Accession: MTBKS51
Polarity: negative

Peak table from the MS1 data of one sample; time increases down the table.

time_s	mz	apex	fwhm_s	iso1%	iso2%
710	118.991	1.0e1	4	-	-
710	112.985	1.2e1	8	-	-
710	143.867	1.0e1	5	-	-
711	183.013	1.5e1	6	-	-
711	162.983	1.2e1	4	-	-
712	486.291	6.1e0	4	-	-
713	485.272	1.3e1	7	-	-
713	200.860	7.1e0	5	-	-
714	122.890	7.2e0	4	-	-
714	143.874	6.0e0	2	-	-
714	137.008	3.2e1	28	-	-
715	162.836	2.6e1	9	-	-
715	199.799	1.8e1	9	-	-
715	157.862	8.1e0	7	-	-
715	134.990	1.0e1	6	-	-
715	186.850	5.1e0	3	-	-
716	160.842	2.2e1	8	-	-
716	141.871	1.3e1	4	-	-
717	183.013	9.5e0	5	-	-
717	381.236	5.1e0	4	-	-
717	114.933	1.3e1	6	-	-
717	101.922	6.5e0	5	-	-
717	122.895	5.1e0	4	-	-
717	297.727	3.0e0	4	-	-
718	172.831	2.2e1	10	-	-
718	217.848	3.0e0	4	-	-
718	125.928	1.4e1	5	-	-
718	103.919	9.1e0	4	-	-
719	134.986	1.1e1	6	-	-
719	145.927	6.0e0	7	-	-
719	171.895	4.1e0	5	-	-
719	162.839	2.5e1	14	-	-
719	162.986	1.1e1	4	-	-
719	206.965	1.0e1	5	-	-
720	707.469	9.1e0	4	-	-
720	405.270	1.8e1	4	-	-
720	216.854	9.3e0	5	-	-
721	153.874	1.0e1	5	-	-
721	174.821	7.1e0	3	-	-
721	164.833	6.2e0	6	-	-
721	118.899	5.1e0	6	-	-
722	485.287	1.6e1	4	-	-
722	177.849	8.1e0	6	-	-
723	170.833	2.7e1	19	-	-
723	197.808	2.6e1	4	-	-
723	146.938	1.2e1	3	-	-
723	173.872	9.7e0	6	-	-
723	126.926	4.1e0	6	-	-
724	117.927	2.7e1	28	-	-
724	199.851	1.3e1	4	-	-
724	311.165	1.7e1	5	-	-
725	127.868	2.1e1	24	-	-
725	199.800	1.1e1	4	-	-
725	164.837	9.1e0	6	-	-
726	174.872	1.1e1	5	-	-
726	122.896	7.1e0	4	-	-
726	100.932	3.5e1	10	-	-
726	103.919	9.1e0	5	-	-
726	309.180	5.1e0	5	-	-
727	265.150	1.7e1	4	-	-
727	161.855	1.5e1	5	-	-
727	144.917	7.1e0	3	-	-
728	143.989	5.3e0	5	-	-
728	135.894	5.1e0	3	-	-
728	445.242	6.1e0	6	-	-
729	151.879	6.1e0	2	-	-
729	743.477	5.1e0	5	-	-
729	207.833	1.1e1	6	-	-
729	206.827	5.1e0	3	-	-
730	485.277	1.9e1	5	-	-
730	136.891	1.9e1	10	-	-
730	178.863	8.1e0	3	-	-
730	187.974	8.0e0	3	-	-
730	172.869	8.1e0	5	-	-
731	405.265	1.8e1	4	-	-
731	172.826	1.6e1	6	-	-
731	118.931	6.1e0	8	-	-
731	174.870	1.2e1	3	-	-
731	173.878	9.1e0	10	-	-
732	170.830	2.7e1	6	-	-
732	134.894	2.4e1	7	-	-
732	707.445	8.1e0	6	-	-
732	160.839	2.2e1	7	-	-
732	199.853	1.6e1	6	-	-
733	162.840	2.2e1	8	-	-
733	325.186	8.6e0	4	-	-
733	118.936	7.1e0	3	-	-
734	197.808	3.6e1	10	-	-
734	180.862	1.1e1	5	-	-
734	178.977	9.8e0	3	-	-
734	311.171	2.2e1	7	-	-
735	199.845	1.5e1	8	-	-
735	265.151	1.3e1	4	-	-
735	172.831	2.3e1	5	-	-
735	164.845	8.1e0	5	-	-
737	102.947	2.5e1	5	-	-
738	159.867	1.2e1	5	-	-
738	101.933	7.1e0	4	-	-
738	170.833	2.8e1	8	-	-
738	741.479	5.8e0	6	-	-
738	178.863	5.7e0	5	-	-
739	118.990	7.1e0	11	-	-
739	197.804	3.4e1	6	-	-
739	183.012	1.2e1	4	-	-
740	162.986	9.1e0	5	-	-
741	172.828	2.4e1	5	-	-
741	125.928	1.7e1	6	-	-
741	199.802	1.1e1	5	-	-
741	112.988	7.5e0	6	-	-
741	144.881	4.1e0	3	-	-
741	216.856	9.7e0	6	-	-
742	217.860	4.1e0	4	-	-
742	134.892	3.3e1	5	-	-
743	134.985	1.1e1	5	-	-
743	205.838	6.1e0	4	-	-
743	101.931	5.9e0	6	-	-
743	309.168	9.1e0	7	-	-
743	103.921	7.1e0	10	-	-
744	405.264	1.7e1	6	-	-
744	164.839	1.3e1	17	-	-
744	325.179	1.3e1	4	-	-
744	129.872	5.1e0	3	-	-
745	170.888	2.3e0	4	-	-
745	118.927	1.4e1	5	-	-
745	112.981	7.1e0	4	-	-
746	200.847	1.2e1	3	-	-
746	183.015	1.2e1	8	-	-
747	708.452	7.1e0	5	-	-
747	150.913	3.0e0	4	-	-
748	117.926	2.9e1	20	-	-
748	172.832	2.8e1	6	-	-
749	134.895	3.0e1	5	-	-
749	160.846	2.2e1	2	-	-
749	206.970	1.5e1	8	-	-
749	162.980	1.2e1	5	-	-
749	683.443	6.1e0	4	-	-
750	159.869	1.4e1	7	-	-
750	112.987	9.1e0	5	-	-
750	381.236	7.1e0	4	-	-
750	114.934	1.5e1	7	-	-
750	208.829	9.1e0	5	-	-
751	137.007	3.2e1	24	-	-
752	160.840	2.1e1	7	-	-
752	170.835	2.9e1	13	-	-
752	195.811	2.6e1	17	-	-
752	178.854	8.1e0	2	-	-
752	200.858	7.1e0	5	-	-
752	138.900	3.0e0	5	-	-
753	170.830	2.4e1	6	-	-
753	118.928	1.6e1	3	-	-
753	161.866	1.3e1	6	-	-
753	112.984	8.1e0	7	-	-
754	163.850	1.1e1	3	-	-
754	134.891	3.0e1	12	-	-
754	312.169	1.0e1	3	-	-
754	143.985	5.1e0	4	-	-
755	197.809	2.7e1	2	-	-
755	102.945	2.0e1	10	-	-
755	103.920	4.1e0	5	-	-
755	155.864	4.1e0	5	-	-
755	137.011	2.9e1	6	-	-
756	200.849	9.1e0	5	-	-
756	159.858	5.4e0	3	-	-
757	114.937	1.3e1	8	-	-
757	708.480	7.9e0	4	-	-
758	199.806	1.7e1	7	-	-
759	117.927	2.9e1	24	-	-
759	486.284	1.5e1	4	-	-
759	135.899	6.1e0	4	-	-
761	174.866	1.0e1	5	-	-
761	135.893	7.1e0	5	-	-
762	112.981	6.5e0	6	-	-
763	125.870	2.0e1	8	-	-
763	325.178	1.2e1	4	-	-
763	310.176	4.1e0	4	-	-
763	125.874	2.3e1	10	-	-
763	174.825	1.6e1	5	-	-
764	162.839	2.6e1	7	-	-
764	125.930	1.5e1	10	-	-
764	101.932	9.8e0	3	-	-
764	265.147	9.1e0	5	-	-
765	197.809	2.5e1	8	-	-
765	172.826	2.6e1	4	-	-
765	162.981	1.3e1	4	-	-
766	197.805	2.6e1	5	-	-
767	176.832	9.1e0	7	-	-
767	160.842	2.3e1	9	-	-
767	168.833	1.8e1	7	-	-
767	136.891	1.5e1	5	-	-
768	137.008	3.5e1	16	-	-
768	199.806	1.5e1	7	-	-
768	381.235	6.1e0	6	-	-
769	118.924	7.1e0	6	-	-
770	114.937	1.0e1	6	-	-
770	125.874	1.9e1	3	-	-
770	143.863	8.1e0	6	-	-
771	197.808	2.7e1	5	-	-
771	155.854	3.0e0	5	-	-
771	190.830	6.1e0	5	-	-
772	178.969	9.3e0	6	-	-
772	216.846	8.7e0	6	-	-
772	128.926	5.2e0	4	-	-
772	325.178	1.4e1	3	-	-
773	743.485	1.1e1	6	-	-
773	312.180	6.1e0	6	-	-
774	114.934	1.5e1	5	-	-
774	299.253	5.1e0	4	-	-
775	159.869	1.3e1	4	-	-
775	160.839	1.6e1	5	-	-
776	197.852	6.9e0	5	-	-
776	178.980	4.1e0	5	-	-
777	125.930	1.7e1	4	-	-
777	137.006	2.9e1	5	-	-
777	183.013	1.5e1	4	-	-
777	127.865	9.1e0	5	-	-
778	172.832	3.0e1	24	-	-
778	168.835	2.8e1	9	-	-
778	172.866	7.5e0	4	-	-
778	164.829	3.0e0	6	-	-
778	112.983	1.3e1	8	-	-
778	707.449	1.1e1	7	-	-
779	136.890	2.2e1	13	-	-
779	163.859	8.9e0	4	-	-
779	141.867	7.1e0	8	-	-
779	208.827	7.1e0	5	-	-
780	162.840	2.0e1	7	-	-
780	159.861	8.2e0	4	-	-
780	201.851	5.1e0	5	-	-
780	160.845	2.0e1	4	-	-
780	174.863	1.0e1	4	-	-
781	127.872	1.1e1	3	-	-
781	125.873	1.3e1	4	-	-
782	182.875	7.1e0	3	-	-
782	742.486	3.0e0	5	-	-
783	170.836	3.5e1	9	-	-
783	187.980	7.1e0	4	-	-
784	486.287	2.6e1	8	-	-
784	102.948	2.0e1	7	-	-
784	309.177	1.9e1	5	-	-
784	125.877	1.7e1	3	-	-
784	163.862	1.1e1	3	-	-
784	195.810	1.7e1	3	-	-
785	311.169	3.2e1	6	-	-
785	168.837	2.2e1	6	-	-
785	299.254	1.0e1	5	-	-
785	137.005	2.7e1	5	-	-
785	103.914	7.1e0	6	-	-
785	118.990	5.1e0	4	-	-
786	125.930	1.6e1	6	-	-
786	102.944	1.9e1	4	-	-
786	144.920	1.2e1	7	-	-
786	165.858	6.1e0	3	-	-
786	101.923	6.1e0	7	-	-
786	207.835	5.1e0	4	-	-
787	153.875	6.1e0	5	-	-
787	197.806	1.8e1	9	-	-
787	707.465	1.1e1	6	55	-
788	127.871	1.1e1	9	-	-
788	120.892	3.0e0	2	-	-
788	309.166	1.5e1	6	-	-
788	102.952	1.3e1	4	-	-
788	134.985	6.1e0	4	-	-
789	707.442	1.8e1	4	-	-
789	160.842	2.0e1	12	-	-
789	125.877	1.4e1	3	-	-
789	206.975	1.4e1	6	-	-
789	293.176	1.3e1	3	-	-
790	162.982	1.1e1	4	-	-
791	405.267	2.7e1	3	-	-
791	263.160	2.3e1	7	-	-
791	162.836	1.6e1	4	-	-
792	112.986	1.2e1	4	-	-
792	174.826	1.4e1	7	-	-
792	421.222	8.1e0	4	-	-
793	486.287	2.1e1	6	-	-
793	172.830	2.8e1	6	-	-
793	168.838	2.5e1	5	-	-
794	341.699	4.1e0	4	-	-
795	311.167	2.9e1	4	-	-
795	263.166	2.4e1	15	-	-
795	136.887	1.7e1	5	-	-
795	164.838	7.1e0	6	-	-
796	270.857	5.1e0	3	-	-
796	101.929	1.0e1	7	-	-
796	708.445	6.1e0	4	-	-
796	127.865	5.1e0	4	-	-
796	189.851	5.1e0	6	-	-
796	141.930	3.0e0	4	-	-
797	112.985	1.0e1	4	-	-
797	141.862	6.1e0	6	-	-
798	183.013	1.7e1	6	-	-
798	114.932	1.3e1	3	-	-
798	144.917	1.0e1	3	-	-
798	312.179	7.1e0	3	-	-
798	486.278	2.4e1	14	-	-
798	180.866	9.2e0	7	-	-
799	170.835	3.6e1	20	-	-
799	136.894	1.6e1	5	-	-
799	200.852	1.1e1	11	-	-
799	159.872	1.1e1	4	-	-
799	135.901	9.1e0	6	-	-
799	401.797	4.1e0	6	-	-
800	117.927	3.6e1	36	-	-
800	325.189	1.7e1	6	-	-
800	205.837	5.1e0	5	-	-
800	174.839	2.3e1	5	-	-
800	103.919	4.1e0	8	-	-
801	125.925	2.3e1	4	-	-
801	162.837	1.4e1	7	-	-
801	405.275	2.8e1	5	-	-
801	309.172	1.7e1	8	-	-
801	160.845	1.1e1	5	-	-
801	199.796	6.1e0	6	-	-
802	162.837	1.4e1	7	-	-
802	197.852	7.1e0	4	-	-
802	128.925	9.1e0	6	-	-
802	183.009	7.1e0	4	-	-
803	170.832	2.9e1	10	-	-
803	199.849	2.7e1	23	-	-
803	136.890	2.3e1	6	-	-
803	195.812	1.9e1	5	-	-
803	270.876	7.1e0	3	-	-
803	112.985	1.2e1	4	-	-
805	137.008	3.1e1	38	-	-
805	102.948	1.5e1	4	-	-
805	637.138	6.1e0	6	-	-
805	172.827	2.7e1	4	-	-
806	113.922	5.1e0	3	-	-
806	299.246	5.1e0	4	-	-
806	168.835	2.3e1	10	-	-
807	405.266	2.5e1	3	-	-
807	309.166	1.1e1	5	-	-
807	713.154	7.1e0	4	-	-
807	681.431	5.1e0	6	-	-
807	311.168	2.2e1	5	-	-
807	174.869	1.3e1	6	-	-
807	118.898	5.1e0	4	-	-
808	117.930	2.6e1	7	-	-
809	457.789	5.1e0	5	-	-
809	114.931	1.2e1	6	-	-
810	486.285	2.4e1	5	-	-
810	707.465	1.8e1	7	-	-
810	118.995	7.1e0	5	-	-
810	114.951	6.4e0	8	-	-
810	429.804	4.1e0	5	-	-
811	170.834	3.2e1	6	-	-
811	144.915	1.3e1	5	-	-
811	210.820	6.1e0	4	-	-
811	164.838	6.1e0	3	-	-
812	102.928	1.0e1	3	-	-
812	125.871	8.1e0	5	-	-
812	137.010	2.5e1	7	-	-
812	101.932	1.3e1	10	-	-
812	162.834	1.0e1	4	-	-
812	206.973	6.1e0	3	-	-
813	405.255	2.7e1	8	-	-
813	174.861	1.4e1	9	-	-
813	201.854	6.1e0	4	-	-
813	125.928	1.9e1	5	-	-
814	216.855	1.4e1	2	-	-
814	197.849	1.3e1	4	-	-
814	118.901	8.1e0	6	-	-
814	146.935	5.1e0	3	-	-
814	118.921	1.0e1	3	-	-
814	183.013	8.1e0	5	-	-
814	234.811	5.1e0	4	-	-
815	311.164	1.6e1	5	-	-
815	113.929	5.2e0	5	-	-
815	174.868	1.1e1	7	-	-
815	163.858	7.4e0	5	-	-
815	421.219	7.1e0	5	-	-
816	309.166	7.1e0	4	-	-
817	199.853	3.1e1	5	-	-
817	170.831	3.2e1	5	-	-
817	199.847	2.3e1	12	-	-
818	112.982	1.1e1	16	-	-
818	206.978	7.1e0	4	-	-
818	487.275	6.1e0	3	-	-
818	405.265	2.9e1	3	-	-
819	137.008	3.2e1	18	-	-
819	172.829	3.0e1	6	-	-
820	183.858	6.9e0	5	-	-
820	707.459	2.2e1	6	-	-
820	176.862	1.0e1	5	-	-
821	184.858	9.3e0	10	-	-
821	176.823	6.1e0	3	-	-
821	200.853	1.9e1	11	-	-
821	162.838	1.2e1	8	-	-
821	208.819	1.0e1	4	-	-
822	265.150	7.5e0	6	-	-
822	272.780	5.6e0	4	-	-
823	168.837	2.8e1	11	-	-
824	134.893	3.6e1	11	-	-
824	199.850	2.3e1	5	-	-
824	113.930	6.6e0	3	-	-
826	457.810	4.1e0	3	-	-
826	120.897	8.1e0	4	-	-
826	284.788	7.1e0	6	-	-
827	325.181	2.2e1	21	-	-
827	114.934	1.8e1	22	-	-
